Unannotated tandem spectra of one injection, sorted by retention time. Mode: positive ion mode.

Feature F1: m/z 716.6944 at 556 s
(716.690,1000);(703.693,775);(59.062,397);(680.619,356);(703.563,57)

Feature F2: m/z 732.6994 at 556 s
(716.693,1000);(732.698,536);(703.696,237);(184.072,122);(369.350,85);(88.112,85);(680.619,84);(716.571,72);(370.353,65);(715.607,43)

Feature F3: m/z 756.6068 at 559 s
(756.608,1000);(711.570,438);(696.585,249);(747.637,186);(355.252,91);(184.073,48);(373.261,46);(369.347,42);(747.733,23);(343.223,21)

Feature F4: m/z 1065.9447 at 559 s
(391.284,1000);(881.758,670);(640.628,573);(599.502,255);(1065.939,252);(916.799,239);(675.665,235);(601.519,200);(149.022,118);(603.533,83)

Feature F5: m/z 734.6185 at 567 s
(732.626,1000);(369.351,695);(721.624,163);(319.227,158);(709.550,135);(370.354,129);(184.072,122);(732.555,112);(383.367,82);(371.359,69)

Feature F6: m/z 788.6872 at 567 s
(788.678,1000);(774.676,806);(184.072,296);(491.409,234);(102.128,148);(599.503,111);(771.651,60);(601.522,33);(489.395,27)

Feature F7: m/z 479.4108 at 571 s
(88.112,1000);(89.115,215);(436.335,40);(391.285,34)

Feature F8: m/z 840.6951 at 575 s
(812.611,1000);(840.704,983);(810.596,240);(184.072,187);(599.503,107);(795.628,94);(543.441,77);(823.680,70);(782.577,58);(197.080,54)

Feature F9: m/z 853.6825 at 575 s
(840.699,1000);(853.686,523);(812.617,356);(599.504,157);(543.441,123);(840.569,104);(810.604,95);(782.570,87);(823.681,84);(59.062,74)

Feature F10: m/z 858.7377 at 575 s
(858.732,1000);(853.691,242);(840.702,193);(184.072,193);(812.613,90);(599.499,57);(840.655,45);(763.503,30);(840.582,29);(575.505,29)

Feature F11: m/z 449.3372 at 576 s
(429.372,1000);(59.061,360);(413.263,339);(165.090,207);(449.338,160);(411.361,58);(429.243,47);(149.103,44);(191.103,42);(163.110,32)

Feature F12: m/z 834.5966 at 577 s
(834.598,1000);(832.581,616);(184.072,147);(832.715,137);(575.506,111);(603.532,110);(814.690,104);(773.502,77);(649.517,70);(814.622,41)

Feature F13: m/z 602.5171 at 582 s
(391.282,1000);(149.021,809);(436.339,722);(88.111,616);(602.519,347);(279.158,255);(212.120,222);(167.035,124);(436.252,122);(191.071,94)

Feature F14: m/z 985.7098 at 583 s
(985.711,1000);(963.728,604);(980.758,126);(655.493,84);(291.230,54);(845.673,37)

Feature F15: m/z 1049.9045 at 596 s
(1049.898,1000);(968.770,436);(647.503,239);(184.072,147);(623.497,106);(1031.903,69);(951.742,39);(621.486,26);(361.273,23);(671.502,23)

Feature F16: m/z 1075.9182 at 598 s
(1075.915,1000);(973.803,458);(973.728,270);(184.072,137);(964.829,52);(1057.921,23);(949.726,18);(795.674,14)

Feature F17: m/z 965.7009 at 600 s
(965.700,1000);(914.811,333);(88.112,102);(603.534,26);(601.517,13);(577.518,12);(576.506,10)

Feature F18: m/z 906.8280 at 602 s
(573.487,1000);(888.818,871);(547.472,643);(623.504,431);(894.754,406);(906.821,374);(597.488,316);(575.503,310);(549.487,201);(877.728,197)

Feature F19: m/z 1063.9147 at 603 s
(1063.914,1000);(1014.841,215);(951.738,213);(184.072,159);(1045.918,42);(781.657,23);(1014.960,19);(783.683,16);(1014.729,11);(599.502,10)

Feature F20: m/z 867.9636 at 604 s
(806.569,1000);(806.721,509);(851.716,199);(577.517,187);(603.533,175);(184.072,142);(547.474,100);(535.475,96);(509.458,83);(533.452,75)

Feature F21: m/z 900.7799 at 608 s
(900.787,1000);(601.511,260);(600.506,192);(602.515,123);(883.757,112);(603.523,100);(599.501,80);(898.778,63);(881.754,61);(598.491,20)

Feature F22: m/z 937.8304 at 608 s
(900.786,1000);(901.726,521);(900.723,381);(59.062,353);(602.515,207);(883.756,164);(601.511,146);(603.517,144);(600.509,72);(920.839,37)

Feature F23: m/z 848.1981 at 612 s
(576.506,1000);(550.491,688);(574.492,637);(575.502,598);(548.477,488);(549.487,439);(602.524,322);(577.511,272);(573.489,246);(547.474,228)

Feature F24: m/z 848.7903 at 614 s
(577.512,1000);(575.499,925);(576.509,840);(551.497,631);(550.493,603);(574.493,589);(549.484,511);(548.477,330);(603.529,250);(831.739,222)

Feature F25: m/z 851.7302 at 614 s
(848.763,1000);(575.496,929);(577.512,910);(576.507,837);(550.492,606);(551.496,591);(574.491,580);(549.484,506);(548.478,346);(603.528,243)

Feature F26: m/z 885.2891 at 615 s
(855.745,1000);(885.293,280);(851.713,255);(599.503,116);(580.829,109);(563.502,95);(581.835,68);(564.507,66);(575.504,66);(867.842,51)

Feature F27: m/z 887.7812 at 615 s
(887.780,1000);(885.780,746);(855.745,517);(885.294,341);(580.830,218);(884.777,194);(564.505,144);(581.837,140);(851.716,135);(563.500,108)

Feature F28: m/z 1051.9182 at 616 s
(1051.918,1000);(625.520,333);(651.535,321);(972.803,276);(184.073,174);(339.289,70);(673.519,66);(955.780,63);(627.536,49);(649.520,33)

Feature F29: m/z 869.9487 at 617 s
(782.570,1000);(184.072,449);(782.597,192);(603.519,112);(811.601,65)

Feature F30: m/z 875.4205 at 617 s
(577.511,1000);(576.505,833);(601.511,615);(578.515,573);(602.518,485);(575.498,478);(858.757,450);(600.506,321);(603.526,265);(857.752,199)

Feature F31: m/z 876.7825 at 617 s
(876.786,1000);(577.510,247);(578.515,218);(576.505,188);(602.515,171);(601.511,133);(603.522,117);(579.519,106);(575.498,105);(859.758,87)

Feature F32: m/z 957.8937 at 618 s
(102.127,1000);(942.842,790);(103.130,98);(939.762,65);(938.880,47);(631.536,41);(940.766,40);(955.784,40)

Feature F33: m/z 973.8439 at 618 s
(626.525,1000);(652.540,863);(625.520,555);(651.536,424);(956.782,423);(674.524,190);(339.289,179);(628.540,134);(650.523,86);(340.293,85)

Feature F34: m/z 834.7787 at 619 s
(561.489,1000);(575.504,787);(537.488,651);(563.505,489);(535.470,379);(549.490,346);(577.519,214);(589.522,152);(184.072,62);(547.471,49)

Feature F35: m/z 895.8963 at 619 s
(881.760,1000);(834.760,129);(599.504,71);(575.502,57);(551.507,40);(561.486,39);(863.754,35);(549.486,34);(808.585,31)

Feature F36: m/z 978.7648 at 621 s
(968.863,1000);(978.760,889)

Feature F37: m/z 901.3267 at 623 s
(579.525,1000);(578.522,830);(580.528,328);(577.516,318);(601.513,284);(627.525,281);(884.770,224);(883.767,197);(626.521,172);(602.517,166)

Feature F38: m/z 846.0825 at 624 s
(369.351,1000);(575.510,214);(573.485,183);(549.526,179);(201.161,162);(549.500,149);(547.460,149);(547.476,149);(369.215,147);(161.131,137)

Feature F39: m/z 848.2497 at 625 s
(575.503,1000);(549.487,815);(577.518,713);(551.504,315);(603.535,260);(831.746,64);(846.051,35)

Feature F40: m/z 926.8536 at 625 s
(605.542,1000);(604.539,983);(909.783,628);(627.526,553);(626.523,449);(603.533,397);(577.513,125);(625.517,118);(886.785,118);(340.293,105)

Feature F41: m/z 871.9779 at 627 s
(381.353,1000);(575.502,852);(726.620,351);(383.370,79);(297.255,72);(709.593,51);(599.502,46);(311.288,45);(311.270,40);(573.483,39)

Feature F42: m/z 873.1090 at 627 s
(575.504,1000);(601.521,403);(599.505,356);(551.504,307);(573.490,235);(577.519,210);(381.353,180);(855.750,177);(576.501,99);(603.536,76)

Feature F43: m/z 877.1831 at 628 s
(577.511,1000);(603.527,873);(576.507,856);(602.523,661);(578.521,645);(579.526,633);(604.536,245);(575.504,239);(605.542,201);(601.520,159)

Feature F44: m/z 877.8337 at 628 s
(577.512,1000);(578.517,998);(603.527,776);(604.531,690);(579.526,624);(576.508,514);(580.529,425);(602.523,373);(860.771,194);(605.542,166)

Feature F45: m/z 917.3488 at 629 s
(917.346,1000);(612.885,812);(613.893,498);(879.742,77);(611.880,69);(614.896,41)

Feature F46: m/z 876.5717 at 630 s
(577.511,1000);(576.507,880);(603.527,829);(602.523,743);(578.522,654);(579.525,590);(575.503,271);(859.766,202);(601.519,194);(605.540,157)

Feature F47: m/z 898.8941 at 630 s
(577.518,1000);(551.503,713);(878.798,699);(625.517,535);(881.754,281);(599.503,270);(578.514,202);(879.739,192);(579.523,172);(601.519,165)

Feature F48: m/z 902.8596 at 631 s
(603.526,1000);(602.523,748);(605.542,506);(604.538,477);(885.784,385);(601.518,383);(629.544,200);(577.517,132);(628.539,130);(578.523,127)

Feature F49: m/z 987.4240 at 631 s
(916.340,1000);(611.879,808);(612.885,683);(987.424,599);(613.890,276);(88.112,96);(610.868,50);(905.762,33)

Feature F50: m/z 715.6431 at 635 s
(369.352,1000);(370.354,541);(161.131,72);(147.116,50);(243.210,45);(175.148,42);(287.273,40);(259.242,40);(257.225,33);(215.178,32)

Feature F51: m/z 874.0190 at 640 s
(577.519,1000);(575.501,80);(601.517,44)

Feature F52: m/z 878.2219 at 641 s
(578.521,1000);(604.537,844);(577.518,781);(603.534,489);(579.526,280);(605.543,194);(860.780,48);(576.507,41);(265.253,32)

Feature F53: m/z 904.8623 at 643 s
(605.543,1000);(604.539,815);(603.533,557);(631.556,145);(606.553,126);(607.557,124);(577.515,117);(887.796,105);(578.522,104);(630.554,102)

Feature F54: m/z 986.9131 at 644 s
(972.891,1000);(986.909,640);(907.771,447);(102.128,167);(972.805,35)

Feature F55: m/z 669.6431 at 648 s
(371.358,1000);(370.354,682);(372.361,387);(369.351,191)

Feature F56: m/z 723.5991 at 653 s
(723.603,1000);(383.366,233);(701.623,198);(680.633,34);(397.382,29);(327.232,23);(701.561,18);(355.256,11);(371.366,10);(331.259,9)

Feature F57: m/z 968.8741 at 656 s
(936.808,1000);(968.860,916);(945.856,761);(646.581,113);(951.838,71);(645.579,64);(647.598,64);(618.550,58);(604.538,34);(669.576,32)

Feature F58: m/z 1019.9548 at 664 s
(1019.952,1000);(369.352,457);(944.863,267);(645.582,64);(601.520,63);(647.598,61);(737.698,36);(937.822,22);(731.668,14)

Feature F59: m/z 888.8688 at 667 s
(591.571,1000);(589.554,762);(871.808,252);(601.517,223);(565.555,128);(593.587,115);(615.570,103);(617.586,68);(862.821,54);(573.485,35)

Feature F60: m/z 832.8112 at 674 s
(832.812,1000);(535.545,577);(559.544,493);(808.583,375);(561.560,72);(184.072,54);(533.530,45);(773.506,34);(649.517,26);(815.788,21)

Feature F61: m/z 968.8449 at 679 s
(968.852,1000);(593.586,403);(671.575,301);(890.852,217);(617.585,214);(671.633,118);(591.571,90);(369.351,78);(589.555,63);(951.872,59)

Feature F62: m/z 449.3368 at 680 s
(59.062,1000);(449.333,228);(345.244,52);(149.019,34)

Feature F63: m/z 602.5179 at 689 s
(149.023,1000);(391.285,876);(88.113,594);(150.025,573);(602.509,442);(151.026,345);(393.295,334);(279.152,147);(212.126,129);(167.032,128)

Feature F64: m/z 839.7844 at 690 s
(839.781,1000);(782.572,902);(834.601,754);(834.828,391);(561.558,353);(535.545,310);(758.566,182);(184.072,156);(782.681,59);(835.607,51)

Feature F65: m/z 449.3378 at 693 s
(59.062,1000);(130.159,389)

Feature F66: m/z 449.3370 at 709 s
(59.062,1000);(130.159,101);(102.127,36);(286.942,34)

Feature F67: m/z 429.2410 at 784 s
(429.240,1000);(165.090,857);(383.329,153);(163.110,147);(205.121,122);(191.105,98);(177.090,82);(149.095,75);(401.340,71);(219.136,58)

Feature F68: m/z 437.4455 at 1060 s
(392.286,1000);(149.022,840);(88.112,619);(437.447,486);(150.026,386);(292.985,363);(350.341,184);(274.975,174);(167.034,173);(395.209,107)

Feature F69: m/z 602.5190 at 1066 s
(602.515,1000);(88.112,454);(212.117,321);(483.374,47);(416.261,31);(324.916,22)

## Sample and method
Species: Mus musculus
Time: 10 months
Treatment: maternal control diet plus BPA
Material: plasma
Study: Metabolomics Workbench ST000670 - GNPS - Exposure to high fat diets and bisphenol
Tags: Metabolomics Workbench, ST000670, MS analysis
